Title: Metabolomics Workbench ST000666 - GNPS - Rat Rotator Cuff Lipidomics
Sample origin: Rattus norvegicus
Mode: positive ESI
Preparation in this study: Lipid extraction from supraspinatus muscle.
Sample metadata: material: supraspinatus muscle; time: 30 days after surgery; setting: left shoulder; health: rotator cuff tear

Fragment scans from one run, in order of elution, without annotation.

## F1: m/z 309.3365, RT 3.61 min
mass <- c(59.0639, 135.1212, 146.8736, 146.9368, 149.0208, 208.1034, 225.1182, 226.1183, 267.1252, 267.1547)
h <- c(0.922, 0.354, 0.461, 0.369, 0.465, 0.439, 1.000, 0.458, 0.373, 0.498)

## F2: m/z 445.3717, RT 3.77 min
mass <- c(165.0911, 167.0698, 195.0365, 231.1337, 359.0304, 387.0992, 427.3578, 428.3110, 429.0896, 445.3672)
h <- c(0.076, 0.266, 0.070, 0.048, 0.064, 0.052, 0.359, 0.055, 0.062, 1.000)

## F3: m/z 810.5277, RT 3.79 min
mass <- c(184.0729, 616.1778, 627.4580, 751.4564, 788.5471, 810.5286)
h <- c(0.118, 0.600, 0.041, 0.042, 1.000, 0.348)

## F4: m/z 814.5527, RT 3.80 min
mass <- c(184.0733, 557.1619, 616.1782, 627.4631, 751.4543, 788.5445, 796.5516, 810.2088, 810.5304, 814.5630)
h <- c(0.180, 0.007, 0.196, 0.015, 0.017, 0.023, 0.166, 0.079, 0.073, 1.000)

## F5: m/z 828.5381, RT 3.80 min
mass <- c(184.0733, 616.1785, 796.5529, 810.5328, 814.5632, 828.5429)
h <- c(0.159, 0.022, 0.108, 0.033, 0.545, 1.000)

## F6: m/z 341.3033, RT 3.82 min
mass <- c(59.0629, 81.0713, 95.0865, 137.1291, 214.9494, 239.2349, 257.2468, 259.0646, 299.2595, 341.3075)
h <- c(0.082, 0.076, 0.078, 0.110, 0.082, 0.147, 0.250, 0.075, 1.000, 0.445)

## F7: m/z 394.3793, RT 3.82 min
mass <- c(59.0631, 232.9827, 250.9934, 269.0048, 293.0054, 299.2604, 311.0143, 341.0960, 341.3055, 394.3792)
h <- c(1.000, 0.081, 0.118, 0.074, 0.100, 0.130, 0.128, 0.064, 0.075, 0.140)

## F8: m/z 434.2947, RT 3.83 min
mass <- c(195.0400, 250.9944, 269.0034, 299.2576, 311.0166, 349.1716, 374.2736, 392.2822, 394.3804, 434.2950)
h <- c(0.063, 0.167, 0.320, 0.121, 0.300, 0.074, 0.603, 0.349, 0.276, 1.000)

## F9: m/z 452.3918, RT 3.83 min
mass <- c(239.1465, 269.0016, 311.0177, 367.1855, 374.2746, 392.2862, 394.3799, 434.2963, 435.3769, 452.3960)
h <- c(0.128, 0.176, 0.171, 0.092, 0.713, 0.835, 0.143, 1.000, 0.128, 0.190)

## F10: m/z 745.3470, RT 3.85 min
mass <- c(184.0713, 217.0176, 374.2799, 392.2896, 434.2968, 452.3833, 553.3052, 553.3754, 553.4238, 745.3543)
h <- c(0.042, 0.053, 0.050, 0.032, 0.082, 0.050, 0.055, 0.036, 1.000, 0.409)

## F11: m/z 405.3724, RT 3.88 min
mass <- c(184.0754, 195.0365, 207.2127, 211.0293, 237.2343, 240.2312, 301.2923, 319.2993, 336.3274, 405.3739)
h <- c(0.038, 0.072, 0.028, 0.037, 0.025, 0.022, 0.137, 0.592, 1.000, 0.335)

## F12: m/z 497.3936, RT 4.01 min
mass <- c(59.0630, 333.3169, 335.3282, 351.3269, 361.3136, 391.2936, 423.3221, 439.2989, 439.3396, 497.3939)
h <- c(1.000, 0.226, 0.080, 0.284, 0.099, 0.086, 0.324, 0.071, 0.249, 0.938)

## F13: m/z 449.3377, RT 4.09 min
mass <- c(59.0631, 250.9910, 269.0045, 301.1376, 311.0146, 324.3273, 388.9763, 413.2661, 413.3435, 449.3324)
h <- c(0.580, 0.057, 0.143, 0.047, 0.124, 0.211, 0.046, 1.000, 0.041, 0.463)

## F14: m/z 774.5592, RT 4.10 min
mass <- c(184.0728, 413.2697, 449.0312, 449.3333, 633.5016, 756.5555, 774.5645)
h <- c(0.426, 0.160, 0.042, 0.216, 0.026, 1.000, 0.931)

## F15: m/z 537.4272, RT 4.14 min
mass <- c(59.0630, 195.0356, 259.1912, 268.9505, 310.9976, 329.0067, 353.0442, 371.0551, 371.3150, 537.4285)
h <- c(0.297, 0.158, 0.042, 0.026, 0.030, 0.071, 0.029, 0.285, 0.095, 1.000)

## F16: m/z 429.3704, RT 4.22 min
mass <- c(59.0632, 165.0901, 195.0354, 235.0654, 268.9488, 310.9984, 329.0065, 353.0444, 371.0543, 429.3724)
h <- c(0.119, 0.055, 0.591, 0.027, 0.048, 0.068, 0.162, 0.053, 1.000, 0.306)

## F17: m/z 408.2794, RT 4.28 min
mass <- c(149.0225, 195.0362, 195.1224, 214.1565, 301.2881, 319.2992, 336.3265, 372.3010, 391.3388, 408.2804)
h <- c(0.070, 0.034, 0.059, 0.050, 0.160, 0.544, 0.850, 0.104, 0.047, 1.000)

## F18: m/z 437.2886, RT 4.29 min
mass <- c(59.0646, 201.0416, 376.0870, 377.2734, 378.2769, 395.2836, 437.2948)
h <- c(0.050, 0.023, 0.021, 1.000, 0.038, 0.206, 0.056)

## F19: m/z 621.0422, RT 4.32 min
mass <- c(184.0726, 217.0167, 324.9076, 342.9162, 427.0120, 445.0220, 588.4431, 603.0324, 606.4498, 621.0410)
h <- c(0.070, 0.046, 0.043, 0.056, 0.227, 0.351, 0.088, 0.276, 1.000, 0.497)

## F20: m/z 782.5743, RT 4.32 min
mass <- c(184.0726, 342.9168, 427.0135, 445.0224, 603.0286, 606.4513, 621.0409, 722.6038, 764.5235, 782.5648)
h <- c(0.187, 0.023, 0.046, 0.143, 0.110, 0.111, 0.172, 0.021, 0.038, 1.000)

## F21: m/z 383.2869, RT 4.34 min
mass <- c(274.9741, 377.2730, 383.2911)
h <- c(0.044, 1.000, 0.796)

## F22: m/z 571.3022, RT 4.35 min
mass <- c(217.0185, 232.9827, 250.9939, 269.0052, 377.2754, 383.2951, 395.2808, 411.0482, 571.3032)
h <- c(0.681, 0.078, 0.073, 0.062, 0.067, 0.022, 0.014, 0.143, 1.000)

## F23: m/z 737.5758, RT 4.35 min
mass <- c(217.0185, 250.9928, 269.0048, 377.2761, 411.0495, 571.3021, 737.5762)
h <- c(0.059, 0.049, 0.111, 0.049, 0.037, 1.000, 0.874)

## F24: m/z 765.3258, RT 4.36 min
mass <- c(232.9812, 324.9101, 342.9175, 360.9279, 427.0128, 445.0237, 571.3043, 737.5013, 737.5768, 765.3335)
h <- c(0.018, 0.023, 0.019, 0.017, 0.393, 0.406, 0.269, 0.045, 0.605, 1.000)

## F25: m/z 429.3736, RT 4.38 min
mass <- c(59.0631, 163.1127, 165.0903, 175.1116, 195.0349, 329.0065, 352.1923, 371.0529, 411.3579, 429.3734)
h <- c(0.028, 0.022, 0.025, 0.020, 0.182, 0.051, 0.027, 0.347, 0.070, 1.000)

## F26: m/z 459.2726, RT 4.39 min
mass <- c(195.0355, 329.0040, 371.0577, 377.2725, 395.2844, 411.3623, 418.3022, 429.2861, 429.3734, 459.2756)
h <- c(0.086, 0.042, 0.248, 0.682, 0.118, 0.049, 0.052, 0.042, 0.867, 1.000)

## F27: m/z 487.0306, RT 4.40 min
mass <- c(232.9818, 250.9929, 269.0032, 342.9152, 377.2732, 427.0127, 429.3746, 445.0232, 459.2769, 487.0339)
h <- c(0.114, 0.114, 0.162, 0.162, 0.630, 0.495, 0.214, 1.000, 0.687, 0.227)

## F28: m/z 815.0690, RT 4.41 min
mass <- c(184.0726, 269.0031, 342.9201, 427.0124, 445.0229, 487.0366, 603.0311, 621.0424, 797.0620, 815.0729)
h <- c(0.300, 0.055, 0.062, 0.358, 0.601, 0.063, 1.000, 0.905, 0.698, 0.488)

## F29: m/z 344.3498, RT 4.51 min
mass <- c(149.1322, 178.1669, 234.2277, 255.2860, 297.3357, 304.3073, 321.3369, 322.3194, 339.3461, 344.3509)
h <- c(0.025, 0.024, 0.027, 0.026, 0.067, 0.199, 0.022, 0.323, 0.839, 1.000)

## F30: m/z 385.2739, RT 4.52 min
mass <- c(133.1008, 147.1159, 303.3031, 321.3151, 338.3420, 344.3492, 367.3356, 383.3329, 383.3972, 385.2736)
h <- c(0.027, 0.033, 0.083, 0.201, 1.000, 0.087, 0.036, 0.068, 0.032, 0.484)
